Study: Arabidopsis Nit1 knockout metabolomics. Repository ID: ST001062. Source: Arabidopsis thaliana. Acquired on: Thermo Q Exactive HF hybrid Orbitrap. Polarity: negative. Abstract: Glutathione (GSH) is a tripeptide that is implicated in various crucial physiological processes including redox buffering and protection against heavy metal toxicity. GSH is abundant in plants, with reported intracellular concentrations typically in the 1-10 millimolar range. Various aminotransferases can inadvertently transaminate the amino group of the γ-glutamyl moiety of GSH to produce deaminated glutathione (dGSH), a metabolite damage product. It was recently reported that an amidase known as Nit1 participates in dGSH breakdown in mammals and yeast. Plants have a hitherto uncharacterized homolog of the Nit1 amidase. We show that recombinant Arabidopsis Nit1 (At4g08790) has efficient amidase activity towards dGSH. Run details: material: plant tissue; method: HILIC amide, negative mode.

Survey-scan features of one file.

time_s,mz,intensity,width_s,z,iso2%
543,88.0391,4.7e5,13,-,-
543,361.0992,3.9e5,10,-,-
543,391.1097,8.7e5,4,1,-
543,134.0412,3.8e5,1,-,-
544,353.0365,4.9e5,11,-,-
544,185.0561,4.6e5,3,-,-
544,251.0409,3.3e6,11,1,4
544,193.0348,1.6e6,5,-,-
544,232.0461,1.5e6,8,1,-
544,220.0460,1.1e6,3,-,-
544,203.0669,1.1e6,4,1,-
544,149.0081,1.0e6,4,-,-
544,177.0398,8.6e5,4,-,-
544,75.0073,8.1e5,4,-,-
544,173.0083,8.1e5,5,-,-
544,385.0448,7.8e5,2,-,-
544,238.0649,6.4e5,3,-,-
544,89.0231,5.6e5,5,-,-
544,297.0828,5.6e5,4,-,-
544,163.0240,5.5e5,11,-,-
544,175.0241,5.2e5,4,-,-
544,290.0689,5.1e5,3,-,-
544,302.1361,4.2e5,2,-,-
544,234.0254,4.0e5,4,-,-
544,221.0664,3.8e5,11,-,-
544,341.1091,3.7e5,6,-,-
544,403.0552,3.5e5,3,-,-
544,303.0238,3.5e5,3,-,-
544,316.0676,3.5e5,2,-,-
544,165.0786,3.4e5,4,-,-
544,117.0181,3.4e5,3,-,-
544,131.0340,3.0e5,3,-,-
544,355.0340,2.8e5,2,-,-
545,307.1149,3.7e6,4,1,-
545,147.0289,2.9e6,3,1,-
545,271.0497,2.6e6,3,1,-
545,91.0580,2.5e6,3,-,-
545,134.0416,2.4e6,3,-,-
545,287.0499,1.7e6,3,-,-
545,202.0352,1.4e6,3,-,-
545,134.0165,1.3e6,5,-,-
545,275.0412,1.3e6,4,1,-
545,129.0183,1.1e6,3,-,-
545,223.0457,9.4e5,4,-,-
545,105.0181,7.8e5,5,-,-
545,415.0556,7.3e5,2,-,-
545,241.0465,7.1e5,8,-,-
545,335.0260,6.8e5,4,-,-
545,319.0308,6.6e5,6,1,-
545,111.0076,5.8e5,4,-,-
545,229.0117,5.2e5,3,-,-
545,278.0519,5.2e5,3,-,-
545,261.0729,5.1e5,4,-,-
545,474.1468,4.6e5,3,-,-
545,217.0826,4.3e5,3,-,-
545,85.0282,4.1e5,3,-,-
545,117.0151,4.1e5,3,-,-
545,130.1950,3.9e5,3,-,-
545,133.9017,3.8e5,2,-,-
545,259.0572,3.6e5,3,-,-
545,165.0023,3.3e5,3,-,-
545,165.0314,3.3e5,4,-,-
545,221.0298,2.8e5,4,-,-
545,114.0185,2.8e6,3,-,-
545,133.0264,1.6e6,3,-,-
545,71.0125,1.2e6,3,-,-
545,88.9868,3.8e5,4,-,-
545,100.9324,3.5e5,15,-,-
545,273.0254,3.5e5,5,-,-
545,289.0680,3.2e5,3,-,-
545,231.9552,2.9e5,2,-,-
546,132.4465,5.3e5,2,-,-
546,131.6125,4.5e5,3,-,-
546,315.0967,1.4e6,3,-,-
546,218.0125,8.7e5,3,-,-
546,293.0993,8.6e5,4,-,-
546,209.0299,7.4e5,4,-,-
546,161.0559,4.6e5,3,-,-
546,118.9974,4.0e5,5,-,-
546,205.0350,3.1e5,5,-,-
546,245.0544,2.8e5,2,-,-
547,101.0232,1.0e6,13,-,-
547,235.0458,9.7e5,5,-,-
547,306.0490,5.8e5,5,-,-
547,294.0469,2.9e5,3,-,-
547,263.0410,2.9e5,3,-,-
547,168.0423,4.6e6,3,-,-
547,230.0069,2.3e6,2,-,-
547,313.0445,3.7e5,3,-,-
547,387.0573,3.3e5,2,-,-
547,140.0108,8.1e5,10,-,-
547,272.9925,5.8e5,5,-,-
547,131.0815,3.5e5,2,-,-
547,196.8944,3.1e5,2,-,-
548,280.0358,3.2e6,3,-,-
548,475.9898,1.5e6,5,-,-
548,378.0128,9.5e5,4,-,-
548,573.9671,4.3e5,5,-,-
548,96.7062,4.2e5,3,-,-
548,194.1989,3.2e5,3,-,-
